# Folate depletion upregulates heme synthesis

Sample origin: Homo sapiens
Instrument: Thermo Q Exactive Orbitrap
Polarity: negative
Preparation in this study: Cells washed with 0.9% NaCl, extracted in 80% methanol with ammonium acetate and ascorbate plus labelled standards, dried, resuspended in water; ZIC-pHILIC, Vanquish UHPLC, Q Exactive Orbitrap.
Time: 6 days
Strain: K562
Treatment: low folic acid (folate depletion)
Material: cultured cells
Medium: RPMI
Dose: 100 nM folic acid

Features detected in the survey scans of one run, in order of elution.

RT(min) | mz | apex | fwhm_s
2.22 | 317.041 | 2.7e5 | 7
2.22 | 404.084 | 2.5e5 | 12
2.22 | 254.697 | 2.4e5 | 6
2.22 | 338.052 | 2.2e5 | 26
2.22 | 284.077 | 2.2e5 | 19
2.22 | 113.012 | 2.1e5 | 11
2.22 | 241.084 | 2.1e5 | 6
2.22 | 283.057 | 2.0e5 | 14
2.22 | 181.062 | 2.0e5 | 11
2.22 | 325.104 | 1.9e5 | 6
2.22 | 342.047 | 1.8e5 | 26
2.22 | 302.088 | 1.8e5 | 13
2.22 | 171.103 | 1.7e5 | 21
2.22 | 348.056 | 1.6e5 | 6
2.22 | 285.072 | 1.6e5 | 16
2.22 | 281.030 | 1.6e5 | 16
2.22 | 365.099 | 1.5e5 | 14
2.22 | 503.104 | 1.5e5 | 9
2.22 | 127.040 | 1.4e5 | 19
2.22 | 277.046 | 1.3e5 | 8
2.22 | 313.104 | 1.3e5 | 6
2.22 | 246.062 | 1.2e5 | 9
2.22 | 307.093 | 1.1e5 | 6
2.22 | 329.099 | 1.0e5 | 6
2.22 | 235.036 | 9.8e4 | 8
2.22 | 409.088 | 9.7e4 | 17
2.22 | 301.020 | 9.1e4 | 6
2.22 | 375.076 | 8.7e4 | 4
2.22 | 337.104 | 8.1e4 | 6
2.22 | 359.110 | 8.0e4 | 11
2.22 | 440.083 | 8.0e4 | 34
2.22 | 449.094 | 7.7e4 | 4
2.22 | 348.083 | 7.5e4 | 9
2.22 | 387.104 | 7.5e4 | 11
2.22 | 378.241 | 7.4e4 | 6
2.23 | 319.067 | 4.9e5 | 10
2.23 | 331.067 | 3.9e5 | 25
2.23 | 384.094 | 2.6e5 | 25
2.23 | 414.104 | 2.3e5 | 20
2.23 | 359.062 | 1.7e5 | 29
2.23 | 236.020 | 1.7e5 | 10
2.23 | 313.067 | 1.6e5 | 14
2.23 | 311.088 | 1.5e5 | 26
2.23 | 372.094 | 1.3e5 | 28
2.23 | 397.089 | 1.3e5 | 27
2.23 | 401.073 | 1.1e5 | 11
2.23 | 379.078 | 9.6e4 | 15
2.23 | 429.115 | 8.4e4 | 13
2.25 | 272.077 | 7.5e5 | 13
2.25 | 262.579 | 6.3e5 | 4
2.25 | 300.072 | 6.1e5 | 10
2.25 | 340.104 | 5.1e5 | 10
2.25 | 124.040 | 4.8e5 | 17
2.25 | 377.073 | 4.1e5 | 10
2.25 | 155.035 | 4.0e5 | 11
2.25 | 202.036 | 3.6e5 | 11
2.25 | 265.046 | 3.6e5 | 9
2.25 | 376.088 | 2.9e5 | 24
2.25 | 290.051 | 2.8e5 | 7
2.25 | 192.030 | 2.6e5 | 15
2.25 | 185.045 | 2.6e5 | 13
2.25 | 293.078 | 2.4e5 | 23
2.25 | 373.089 | 2.4e5 | 8
2.25 | 304.067 | 2.3e5 | 20
2.25 | 355.078 | 2.3e5 | 15
2.25 | 354.047 | 2.3e5 | 28
2.25 | 245.129 | 2.2e5 | 4
2.25 | 445.098 | 2.2e5 | 9
2.25 | 256.082 | 2.0e5 | 13
2.25 | 228.024 | 2.0e5 | 11
2.25 | 388.089 | 2.0e5 | 32
2.25 | 223.036 | 1.9e5 | 6
2.25 | 240.087 | 1.9e5 | 7
2.25 | 207.041 | 1.8e5 | 11
2.25 | 353.099 | 1.8e5 | 9
2.25 | 327.083 | 1.7e5 | 17
2.25 | 247.046 | 1.6e5 | 10
2.25 | 249.051 | 1.6e5 | 11
2.25 | 208.061 | 1.6e5 | 11
2.25 | 266.030 | 1.6e5 | 34
2.25 | 151.051 | 1.5e5 | 24
2.25 | 295.046 | 1.5e5 | 15
2.25 | 401.084 | 1.5e5 | 10
2.25 | 403.099 | 1.4e5 | 7
2.25 | 307.057 | 1.4e5 | 26
2.25 | 430.099 | 1.3e5 | 9
2.25 | 139.040 | 1.3e5 | 9
2.25 | 369.094 | 1.3e5 | 24
2.25 | 239.031 | 1.3e5 | 17
2.25 | 301.068 | 1.2e5 | 11
2.25 | 458.093 | 1.1e5 | 9
2.25 | 328.031 | 9.3e4 | 14
2.25 | 291.072 | 8.5e4 | 6
2.25 | 395.110 | 8.3e4 | 6
2.25 | 241.046 | 8.1e4 | 9
2.25 | 394.018 | 8.0e4 | 11
2.25 | 336.083 | 7.3e4 | 9
2.27 | 378.044 | 6.7e5 | 9
2.27 | 363.083 | 1.1e5 | 12
2.27 | 428.131 | 9.6e4 | 9
2.29 | 234.062 | 5.8e5 | 14
2.29 | 183.041 | 5.8e5 | 9
2.29 | 407.083 | 4.8e5 | 10
2.29 | 129.056 | 4.8e5 | 15
2.29 | 213.040 | 4.0e5 | 17
2.29 | 415.052 | 4.0e5 | 13
2.29 | 334.094 | 3.2e5 | 11
2.29 | 142.014 | 3.0e5 | 19
2.29 | 343.078 | 2.6e5 | 24
2.29 | 341.099 | 2.4e5 | 23
2.29 | 315.083 | 2.2e5 | 10
2.29 | 153.019 | 1.6e5 | 21
2.29 | 413.084 | 1.5e5 | 17
2.29 | 373.078 | 1.3e5 | 15
2.29 | 157.087 | 1.3e5 | 9
2.29 | 324.036 | 1.2e5 | 9
2.29 | 344.120 | 1.0e5 | 11
2.29 | 368.110 | 9.6e4 | 11
2.29 | 251.019 | 9.0e4 | 6
2.29 | 383.110 | 8.9e4 | 15
2.29 | 363.057 | 8.3e4 | 9
2.29 | 309.036 | 8.1e4 | 9
2.29 | 321.109 | 7.9e4 | 11
2.31 | 250.035 | 1.2e5 | 11
2.31 | 443.095 | 1.1e5 | 14
2.32 | 108.009 | 4.6e5 | 17
2.32 | 402.104 | 4.5e5 | 19
2.32 | 242.030 | 3.2e5 | 16
2.32 | 201.116 | 2.7e5 | 11
2.32 | 258.033 | 1.6e5 | 16
2.32 | 96.977 | 1.4e5 | 90
2.32 | 345.065 | 1.4e5 | 17
2.32 | 264.996 | 1.3e5 | 9
2.32 | 149.035 | 1.3e5 | 15
2.32 | 385.088 | 1.1e5 | 26
2.32 | 429.067 | 8.4e4 | 11
2.32 | 343.031 | 7.6e4 | 9
2.36 | 121.041 | 7.2e5 | 15
2.36 | 232.046 | 5.9e5 | 23
2.36 | 213.051 | 2.2e5 | 24
2.36 | 84.009 | 2.1e5 | 11
2.36 | 125.996 | 1.3e5 | 13
2.36 | 417.115 | 1.1e5 | 19
2.36 | 142.027 | 1.0e5 | 9
2.36 | 331.078 | 9.9e4 | 14
2.38 | 325.031 | 1.3e5 | 12
2.39 | 194.009 | 3.6e5 | 19
2.39 | 200.964 | 3.2e5 | 15
2.39 | 313.039 | 2.0e5 | 17
2.39 | 201.007 | 1.7e5 | 9
2.39 | 155.046 | 1.0e5 | 13
2.39 | 327.055 | 7.4e4 | 6
2.43 | 122.025 | 4.2e5 | 17
2.43 | 143.035 | 4.0e5 | 24
2.43 | 150.020 | 3.0e5 | 19
2.43 | 177.527 | 2.9e5 | 24
2.43 | 274.028 | 1.8e5 | 12
2.43 | 125.024 | 1.7e5 | 21
2.43 | 164.035 | 1.7e5 | 24
2.43 | 218.067 | 1.5e5 | 19
2.43 | 341.062 | 1.2e5 | 15
2.43 | 115.004 | 1.2e5 | 28
2.43 | 116.959 | 1.0e5 | 21
2.43 | 137.036 | 9.5e4 | 15
2.43 | 253.035 | 7.2e4 | 6
2.47 | 314.051 | 7.0e5 | 20
2.47 | 172.991 | 6.0e5 | 11
2.47 | 302.052 | 4.8e5 | 25
2.47 | 300.036 | 3.1e5 | 55
2.47 | 217.035 | 2.7e5 | 21
2.47 | 311.052 | 2.1e5 | 18
2.47 | 190.975 | 2.0e5 | 13
2.47 | 195.041 | 1.5e5 | 28
2.47 | 75.009 | 1.4e5 | 21
2.47 | 208.025 | 1.4e5 | 11
2.47 | 173.057 | 1.3e5 | 9
2.47 | 301.020 | 1.1e5 | 11
2.47 | 361.041 | 9.6e4 | 17
2.47 | 135.056 | 9.3e4 | 13
2.47 | 169.098 | 9.1e4 | 19
2.47 | 170.009 | 9.0e4 | 17
2.47 | 280.083 | 9.0e4 | 6
2.47 | 115.040 | 8.7e4 | 13
2.47 | 240.064 | 7.2e4 | 6
2.48 | 231.014 | 2.9e5 | 14
2.48 | 355.067 | 2.8e5 | 12
2.48 | 281.041 | 2.2e5 | 16
2.50 | 239.020 | 6.6e5 | 12
2.50 | 123.020 | 3.2e5 | 15
2.50 | 154.051 | 3.1e5 | 21
2.50 | 125.072 | 2.1e5 | 13
2.50 | 390.068 | 1.8e5 | 14
2.50 | 259.009 | 1.8e5 | 14
2.50 | 151.003 | 1.4e5 | 11
2.50 | 307.126 | 1.3e5 | 21
2.50 | 263.067 | 1.1e5 | 6
2.50 | 764.566 | 1.1e5 | 9
2.50 | 199.036 | 1.1e5 | 11
2.50 | 313.020 | 9.1e4 | 9
2.50 | 117.019 | 9.0e4 | 13
2.52 | 255.062 | 1.6e5 | 29
2.54 | 330.046 | 4.4e5 | 19
2.54 | 244.083 | 4.1e5 | 13
2.54 | 339.083 | 3.2e5 | 27
2.54 | 141.019 | 2.8e5 | 34
2.54 | 180.030 | 2.5e5 | 49
2.54 | 149.001 | 2.3e5 | 11
2.54 | 166.038 | 2.0e5 | 13
2.54 | 171.012 | 1.3e5 | 9
2.54 | 407.102 | 1.0e5 | 19
2.54 | 286.093 | 7.3e4 | 9
2.57 | 247.046 | 3.0e5 | 14
2.57 | 267.062 | 2.9e5 | 27
2.57 | 318.083 | 2.5e5 | 21
2.57 | 125.012 | 2.3e5 | 19
2.57 | 362.073 | 2.1e5 | 38
2.57 | 299.041 | 1.5e5 | 28
2.57 | 198.077 | 1.1e5 | 11
2.57 | 130.051 | 1.0e5 | 15
2.57 | 844.575 | 9.9e4 | 17
2.57 | 167.035 | 9.2e4 | 13
2.57 | 261.050 | 8.3e4 | 12
2.57 | 439.073 | 8.1e4 | 11
2.57 | 371.073 | 7.4e4 | 6
2.59 | 297.025 | 6.1e5 | 12
2.61 | 91.022 | 4.5e5 | 17
2.61 | 311.041 | 4.0e5 | 13
2.61 | 269.078 | 1.6e5 | 18
2.61 | 381.068 | 1.3e5 | 12
2.61 | 136.004 | 1.0e5 | 26
2.61 | 241.046 | 1.0e5 | 6
2.63 | 406.099 | 5.1e5 | 24
2.63 | 227.031 | 2.1e5 | 21
2.63 | 543.060 | 2.0e5 | 11
2.64 | 261.061 | 6.1e5 | 19
2.64 | 152.983 | 5.9e5 | 15
2.64 | 364.088 | 5.2e5 | 21
2.64 | 248.037 | 4.8e5 | 12
2.64 | 323.062 | 4.6e5 | 20
2.64 | 73.029 | 3.2e5 | 15
2.64 | 130.998 | 2.5e5 | 26
2.64 | 529.063 | 2.4e5 | 10
2.64 | 244.987 | 2.2e5 | 15
2.64 | 101.028 | 2.2e5 | 13
2.64 | 321.073 | 2.0e5 | 24
2.64 | 146.022 | 1.8e5 | 15
2.64 | 349.078 | 1.7e5 | 14
2.64 | 245.065 | 1.5e5 | 3
2.64 | 258.098 | 1.5e5 | 13
2.64 | 321.046 | 1.3e5 | 14
2.64 | 87.009 | 1.3e5 | 41
2.64 | 213.968 | 1.2e5 | 9
2.64 | 330.055 | 1.2e5 | 13
2.64 | 135.945 | 1.0e5 | 17
2.64 | 529.024 | 8.3e4 | 11
2.64 | 766.532 | 8.3e4 | 9
2.64 | 297.035 | 8.1e4 | 4
2.64 | 528.068 | 7.9e4 | 9
2.64 | 244.991 | 7.4e4 | 6
2.66 | 512.085 | 1.6e5 | 11
2.68 | 383.062 | 3.9e5 | 14
2.68 | 244.928 | 3.9e5 | 13
2.68 | 206.039 | 3.8e5 | 28
2.68 | 245.009 | 3.7e5 | 14
2.68 | 154.998 | 3.5e5 | 15
2.68 | 491.067 | 3.4e5 | 11
2.68 | 175.025 | 3.3e5 | 19
2.68 | 245.054 | 2.9e5 | 12
2.68 | 271.057 | 2.9e5 | 18
2.68 | 126.033 | 2.6e5 | 9
2.68 | 74.025 | 2.5e5 | 15
2.68 | 85.029 | 2.2e5 | 21
2.68 | 246.061 | 1.9e5 | 13
2.68 | 239.067 | 1.8e5 | 21
2.68 | 318.046 | 1.8e5 | 25
2.68 | 112.040 | 1.7e5 | 19
2.68 | 373.041 | 1.6e5 | 13
2.68 | 72.993 | 1.5e5 | 13
2.68 | 273.073 | 1.4e5 | 11
2.68 | 781.074 | 1.3e5 | 9
2.68 | 257.077 | 8.7e4 | 6
2.68 | 434.094 | 7.8e4 | 9
2.70 | 499.053 | 4.3e5 | 10
2.70 | 357.046 | 3.7e5 | 13
2.70 | 371.060 | 3.2e5 | 16
2.70 | 308.218 | 1.1e5 | 13
2.72 | 161.009 | 7.6e5 | 15
2.72 | 169.062 | 7.4e5 | 13
2.72 | 138.020 | 6.9e5 | 17
2.72 | 206.991 | 5.5e5 | 17
2.72 | 345.046 | 5.1e5 | 14
2.72 | 226.072 | 4.7e5 | 17
2.72 | 263.041 | 4.0e5 | 25
2.72 | 154.014 | 3.7e5 | 17
2.72 | 330.083 | 3.4e5 | 22
2.72 | 141.030 | 3.4e5 | 17
2.72 | 186.017 | 3.1e5 | 13
2.72 | 459.059 | 2.4e5 | 11
2.72 | 497.054 | 1.6e5 | 13
2.72 | 511.089 | 1.4e5 | 11
2.72 | 498.057 | 1.4e5 | 11
2.72 | 385.041 | 1.3e5 | 12
2.72 | 243.070 | 1.1e5 | 12
2.72 | 264.072 | 1.1e5 | 11
2.72 | 241.046 | 1.0e5 | 5
2.72 | 240.015 | 9.5e4 | 17
2.72 | 239.140 | 9.2e4 | 11
2.72 | 230.030 | 8.9e4 | 6
2.72 | 367.014 | 8.9e4 | 4
2.72 | 446.094 | 8.2e4 | 15
2.72 | 364.115 | 7.8e4 | 9
2.72 | 344.099 | 7.8e4 | 15
2.72 | 399.104 | 7.3e4 | 11
2.75 | 227.020 | 6.6e5 | 15
2.75 | 323.088 | 6.2e5 | 17
2.75 | 332.062 | 4.8e5 | 20
2.75 | 155.022 | 4.1e5 | 13
2.75 | 158.046 | 3.6e5 | 13
2.75 | 245.135 | 3.3e5 | 13
2.75 | 233.103 | 3.2e5 | 20
2.75 | 134.047 | 3.0e5 | 13
2.75 | 98.025 | 2.8e5 | 19
2.75 | 204.051 | 2.6e5 | 28
2.75 | 197.045 | 2.6e5 | 15
2.75 | 113.012 | 1.9e5 | 15
2.75 | 365.073 | 1.5e5 | 16
2.75 | 200.056 | 1.5e5 | 34
2.75 | 96.993 | 1.4e5 | 17
2.75 | 248.973 | 1.3e5 | 13
2.75 | 302.088 | 1.2e5 | 7
2.75 | 146.046 | 1.2e5 | 9
2.75 | 235.072 | 1.1e5 | 4
2.75 | 328.104 | 9.8e4 | 4
2.75 | 309.036 | 9.4e4 | 15
2.75 | 83.014 | 9.3e4 | 21
2.75 | 394.099 | 8.3e4 | 19
2.75 | 367.078 | 8.3e4 | 13
2.75 | 251.031 | 7.9e4 | 5
2.77 | 303.072 | 2.3e5 | 26
2.77 | 318.065 | 1.0e5 | 15
2.77 | 306.046 | 9.9e4 | 12
2.79 | 82.030 | 4.0e5 | 13
2.79 | 114.056 | 3.4e5 | 15
2.79 | 94.030 | 3.1e5 | 15
2.79 | 177.077 | 2.6e5 | 11
2.79 | 79.006 | 2.4e5 | 15
2.79 | 319.031 | 2.2e5 | 11
2.79 | 193.062 | 1.9e5 | 11
2.79 | 245.130 | 1.8e5 | 9
2.79 | 208.061 | 1.7e5 | 11
2.79 | 191.046 | 1.5e5 | 11
2.79 | 203.020 | 1.5e5 | 19
2.79 | 371.026 | 1.4e5 | 10
2.79 | 135.056 | 1.4e5 | 11
2.79 | 113.036 | 1.3e5 | 17
2.79 | 87.045 | 1.2e5 | 30
2.79 | 253.035 | 1.2e5 | 15
2.79 | 188.028 | 1.1e5 | 11
2.79 | 287.088 | 9.7e4 | 9
2.79 | 387.057 | 8.3e4 | 17
2.79 | 284.088 | 7.5e4 | 11
2.81 | 249.051 | 1.1e5 | 13
2.82 | 305.051 | 7.8e5 | 14
2.82 | 101.061 | 4.7e5 | 19
2.82 | 152.035 | 3.6e5 | 13
2.82 | 239.056 | 3.4e5 | 13
2.82 | 404.084 | 2.6e5 | 27
2.82 | 235.046 | 2.0e5 | 13
2.82 | 357.058 | 1.7e5 | 17
2.82 | 402.068 | 1.3e5 | 15
2.82 | 227.067 | 1.2e5 | 29
2.82 | 111.020 | 1.1e5 | 13
2.82 | 182.009 | 9.3e4 | 9
2.82 | 541.043 | 8.4e4 | 9
2.82 | 236.105 | 7.3e4 | 6
2.86 | 211.025 | 7.7e5 | 19
2.86 | 185.045 | 6.6e5 | 13
2.86 | 121.041 | 6.2e5 | 19
2.86 | 195.030 | 6.0e5 | 15
2.86 | 413.084 | 3.2e5 | 18
2.86 | 351.083 | 3.2e5 | 19
2.86 | 217.035 | 3.2e5 | 17
2.86 | 231.014 | 2.6e5 | 10
2.86 | 75.009 | 1.8e5 | 17
2.86 | 137.024 | 1.7e5 | 11
2.86 | 215.056 | 1.7e5 | 15
2.86 | 185.057 | 1.5e5 | 11
2.86 | 142.014 | 1.2e5 | 9
2.86 | 343.067 | 9.4e4 | 9
2.86 | 116.959 | 9.3e4 | 9
2.86 | 115.040 | 7.7e4 | 11
2.86 | 288.044 | 7.6e4 | 6
2.86 | 250.144 | 7.3e4 | 6
2.88 | 301.020 | 1.1e5 | 9
2.89 | 242.067 | 6.0e5 | 18
2.89 | 231.051 | 2.7e5 | 15
2.89 | 229.046 | 2.2e5 | 13
2.89 | 345.094 | 1.3e5 | 15
2.89 | 199.072 | 1.1e5 | 11
2.89 | 223.072 | 1.0e5 | 11
